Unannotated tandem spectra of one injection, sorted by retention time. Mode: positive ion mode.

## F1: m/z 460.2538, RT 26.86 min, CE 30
{(58.9505,52) (88.1121,98) (97.0651,73) (119.0859,100) (169.0867,55) (195.8677,54) (260.7869,62)}

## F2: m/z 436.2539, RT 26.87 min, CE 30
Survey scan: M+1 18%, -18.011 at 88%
{(59.0603,100) (60.9556,86) (88.1065,85) (115.0614,82)}

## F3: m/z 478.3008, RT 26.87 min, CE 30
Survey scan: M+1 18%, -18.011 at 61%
{(59.0605,100) (68.1012,45) (88.1120,47) (97.0640,65)}

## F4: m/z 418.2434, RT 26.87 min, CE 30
{(88.1121,97) (97.0648,100) (106.3432,59) (114.3149,63) (147.6057,65) (222.8192,60) (284.4061,63)}

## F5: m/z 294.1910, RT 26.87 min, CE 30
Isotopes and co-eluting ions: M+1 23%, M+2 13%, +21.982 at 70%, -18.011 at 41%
{(72.4054,97) (94.1725,73) (102.7443,100) (116.7183,88) (166.2573,89) (231.4596,85)}

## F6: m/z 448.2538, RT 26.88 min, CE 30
{(59.0602,21) (64.8872,19) (88.1118,100) (101.0591,21)}

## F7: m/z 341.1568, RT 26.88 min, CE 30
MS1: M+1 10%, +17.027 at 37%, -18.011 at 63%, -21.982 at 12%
{(50.7915,57) (51.7876,53) (128.3208,46) (130.1696,49) (134.2828,48) (194.2087,48) (341.1549,100)}

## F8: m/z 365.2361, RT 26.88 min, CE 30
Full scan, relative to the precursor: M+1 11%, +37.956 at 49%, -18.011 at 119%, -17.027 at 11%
{(55.9307,49) (58.0893,52) (59.0604,96) (104.9924,100) (126.0945,46)}

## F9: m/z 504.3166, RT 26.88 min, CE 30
{(59.0603,42) (65.9299,35) (86.1127,35) (88.1120,100) (239.0736,39) (305.2184,34)}

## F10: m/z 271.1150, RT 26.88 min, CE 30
{(55.5256,75) (72.2416,100) (88.1599,71) (92.3231,76) (140.6275,86)}

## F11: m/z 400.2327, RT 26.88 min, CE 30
{(88.1119,100) (89.8983,33) (162.9270,35) (244.2118,41) (277.7855,39)}

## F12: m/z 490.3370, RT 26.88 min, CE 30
{(59.0603,47) (88.1120,100) (99.0437,47) (123.0793,49) (339.9438,42) (430.9780,46)}

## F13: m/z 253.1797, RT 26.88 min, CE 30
{(51.5436,100) (75.4211,93) (81.1628,92) (88.5781,99) (91.2144,84) (182.8851,100) (246.1780,98)}

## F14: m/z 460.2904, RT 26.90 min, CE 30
{(59.0605,64) (88.1123,100) (128.8904,61) (152.0026,66)}

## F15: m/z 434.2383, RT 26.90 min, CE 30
{(59.0605,97) (88.1121,100) (113.0591,42) (169.0874,48)}

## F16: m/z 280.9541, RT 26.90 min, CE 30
{(104.9922,100) (124.1515,18)}

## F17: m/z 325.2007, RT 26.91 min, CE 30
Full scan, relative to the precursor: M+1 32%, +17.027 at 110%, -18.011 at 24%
{(50.2376,86) (56.1833,100) (58.5838,74) (169.0855,96)}

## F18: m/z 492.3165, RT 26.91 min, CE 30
{(59.0602,100) (84.0762,96) (88.1121,92) (123.0792,91) (169.8175,84) (325.8719,99) (409.0023,88)}

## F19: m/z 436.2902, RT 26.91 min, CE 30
{(59.2564,79) (69.7654,81) (88.0089,100) (112.3356,81) (124.7854,87) (128.4206,83) (145.7699,87) (209.9132,80) (328.4548,84) (394.6613,95)}

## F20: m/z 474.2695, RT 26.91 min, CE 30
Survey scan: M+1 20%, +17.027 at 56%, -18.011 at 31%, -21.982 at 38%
{(59.0602,69) (88.1120,100) (137.8411,46) (387.3347,52)}

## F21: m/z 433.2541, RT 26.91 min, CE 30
{(59.0603,100) (60.2337,32) (76.8339,32) (86.2280,33) (88.1120,34) (101.9384,35) (133.4073,33)}

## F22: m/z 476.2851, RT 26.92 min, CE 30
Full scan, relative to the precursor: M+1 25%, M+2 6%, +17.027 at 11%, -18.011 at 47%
{(59.0602,100) (76.3992,51) (88.1119,79) (102.2102,52) (123.1269,54) (345.5233,69)}

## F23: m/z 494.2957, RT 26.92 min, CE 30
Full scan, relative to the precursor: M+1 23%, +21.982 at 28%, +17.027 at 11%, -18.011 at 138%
{(97.0647,100) (186.8957,88) (377.2935,76) (466.2212,76)}

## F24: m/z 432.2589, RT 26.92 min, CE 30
{(74.0966,24) (88.1121,100) (119.8802,22) (282.7812,24)}

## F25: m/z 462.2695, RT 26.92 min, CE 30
{(79.0544,39) (88.1120,100) (99.0440,49) (102.1281,41) (113.1163,38) (115.0743,34) (144.9524,33)}

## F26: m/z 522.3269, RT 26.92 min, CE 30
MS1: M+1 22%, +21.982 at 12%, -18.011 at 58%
{(64.0681,58) (97.0645,100) (172.8870,60) (263.0449,63) (506.0400,65) (516.7864,62)}

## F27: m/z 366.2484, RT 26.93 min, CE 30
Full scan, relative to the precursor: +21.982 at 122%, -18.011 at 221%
{(62.0668,98) (83.9083,85) (142.1701,86) (193.1069,98) (246.7633,100)}

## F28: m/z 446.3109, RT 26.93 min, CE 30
{(59.0602,33) (88.1120,100) (102.1273,34) (135.1275,27)}

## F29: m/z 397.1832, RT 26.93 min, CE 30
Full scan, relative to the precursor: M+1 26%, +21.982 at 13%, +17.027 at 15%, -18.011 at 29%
{(64.6117,94) (70.3419,96) (75.7851,82) (184.3092,81) (209.0785,100) (307.9191,90)}

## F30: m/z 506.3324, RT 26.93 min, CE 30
{(53.9508,40) (88.1118,100) (97.0645,49) (99.0436,66) (101.0597,43) (211.8432,35) (226.9608,34)}

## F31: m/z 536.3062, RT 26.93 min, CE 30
{(59.0603,100) (62.5836,71) (74.1756,69) (92.5384,96) (96.6730,74) (133.3942,84) (163.2744,87) (181.6358,87) (344.7134,78) (345.5651,82)}

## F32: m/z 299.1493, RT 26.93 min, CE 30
{(54.9330,88) (61.2919,93) (65.7977,90) (93.0238,100) (197.6191,99) (243.9256,91)}

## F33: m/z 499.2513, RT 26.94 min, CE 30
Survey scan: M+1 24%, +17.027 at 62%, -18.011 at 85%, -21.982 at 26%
{(59.9882,97) (67.3787,94) (237.6170,100)}

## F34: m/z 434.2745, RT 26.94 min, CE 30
{(59.0600,61) (74.0964,85) (88.1118,100) (133.0988,53) (211.9577,54) (419.4524,53)}

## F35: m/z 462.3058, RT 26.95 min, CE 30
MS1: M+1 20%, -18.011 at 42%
{(59.0605,51) (88.1122,100) (97.0646,64) (113.0599,64) (452.8230,42)}

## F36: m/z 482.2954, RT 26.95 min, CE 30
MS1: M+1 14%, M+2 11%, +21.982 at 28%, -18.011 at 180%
{(69.5358,75) (70.2945,75) (71.9816,78) (85.2680,75) (92.1362,86) (100.2126,88) (100.6787,98) (127.4845,88) (163.4868,79) (176.3913,100) (262.4560,96)}

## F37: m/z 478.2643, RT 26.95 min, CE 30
{(64.9021,79) (88.1115,78) (97.0648,100) (120.7737,76) (151.5583,66) (247.4390,66)}

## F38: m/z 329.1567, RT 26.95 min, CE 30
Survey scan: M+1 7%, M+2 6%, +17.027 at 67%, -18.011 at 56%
{(50.6508,89) (57.3088,84) (57.3217,82) (136.0567,89) (155.6822,99) (255.1199,100) (272.7638,85)}

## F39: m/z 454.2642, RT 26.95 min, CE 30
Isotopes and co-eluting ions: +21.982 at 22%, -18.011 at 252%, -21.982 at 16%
{(50.1513,100) (53.7038,86) (61.2025,81) (85.0366,85) (96.0339,81) (204.5010,100) (256.5758,79)}

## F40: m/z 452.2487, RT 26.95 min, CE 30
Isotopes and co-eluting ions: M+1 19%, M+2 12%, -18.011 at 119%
{(63.9627,95) (67.9009,87) (97.0645,100) (167.1666,91) (218.2635,85) (352.0635,84) (370.4457,83)}

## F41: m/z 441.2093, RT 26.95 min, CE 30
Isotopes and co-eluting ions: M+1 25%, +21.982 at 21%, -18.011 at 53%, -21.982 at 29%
{(118.1579,84) (128.9374,90) (142.0684,81) (216.2562,100)}

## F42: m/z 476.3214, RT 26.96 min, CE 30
{(52.3191,64) (59.0602,100) (61.6145,67) (76.0947,63) (425.1176,70)}

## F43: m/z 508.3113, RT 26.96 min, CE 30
{(88.1117,100) (90.2217,70) (102.2564,63) (184.7174,67) (219.0132,69) (226.3637,68) (260.2198,69)}

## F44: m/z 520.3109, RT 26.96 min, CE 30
{(59.0605,77) (79.9019,65) (88.1116,95) (97.0649,100) (99.0439,77) (194.9570,72) (213.9730,65)}

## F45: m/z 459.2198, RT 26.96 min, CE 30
{(59.0602,93) (84.1200,55) (88.1123,89) (123.0415,100) (171.8790,58) (382.3627,69)}

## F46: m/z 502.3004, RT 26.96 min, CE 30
{(88.1122,100) (93.9035,81) (110.0388,57) (425.0050,68) (494.7776,63)}

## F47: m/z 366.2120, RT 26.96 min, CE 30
{(50.1795,100) (50.6844,87) (56.9372,89) (63.6009,96) (105.4337,95) (256.2901,83)}

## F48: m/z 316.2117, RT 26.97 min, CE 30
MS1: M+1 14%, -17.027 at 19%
{(111.0436,100) (281.1397,77) (283.7396,77) (292.9428,79) (307.9579,70) (316.2156,92)}

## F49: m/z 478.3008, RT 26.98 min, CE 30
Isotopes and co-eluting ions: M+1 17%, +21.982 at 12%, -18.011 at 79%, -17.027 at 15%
{(59.0603,100) (97.0650,96) (113.0595,82) (176.9075,78) (289.1485,81) (362.4052,85)}

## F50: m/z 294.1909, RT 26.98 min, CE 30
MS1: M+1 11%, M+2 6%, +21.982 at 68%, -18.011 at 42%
{(58.4897,95) (87.4999,93) (92.5602,91) (105.7758,100) (155.8539,85) (164.0639,89) (174.5603,97)}

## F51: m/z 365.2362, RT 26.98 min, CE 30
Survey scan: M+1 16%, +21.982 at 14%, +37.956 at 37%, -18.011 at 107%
{(59.0603,100) (81.1148,92) (91.9922,82) (247.1120,74) (320.9128,81)}

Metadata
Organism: Caenorhabditis elegans
MS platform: Thermo Orbitrap ID-X Tribrid
Study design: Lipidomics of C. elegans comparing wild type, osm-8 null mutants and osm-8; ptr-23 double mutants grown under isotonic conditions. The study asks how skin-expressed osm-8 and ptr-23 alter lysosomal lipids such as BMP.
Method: positive mode lipidomics, C18
Medium: NGM plates with OP50, 51 mM NaCl
Genotype: osm-8(dr170) mutant
Time: day 1 adult
Material: whole worms (day 1 adults)
Dataset: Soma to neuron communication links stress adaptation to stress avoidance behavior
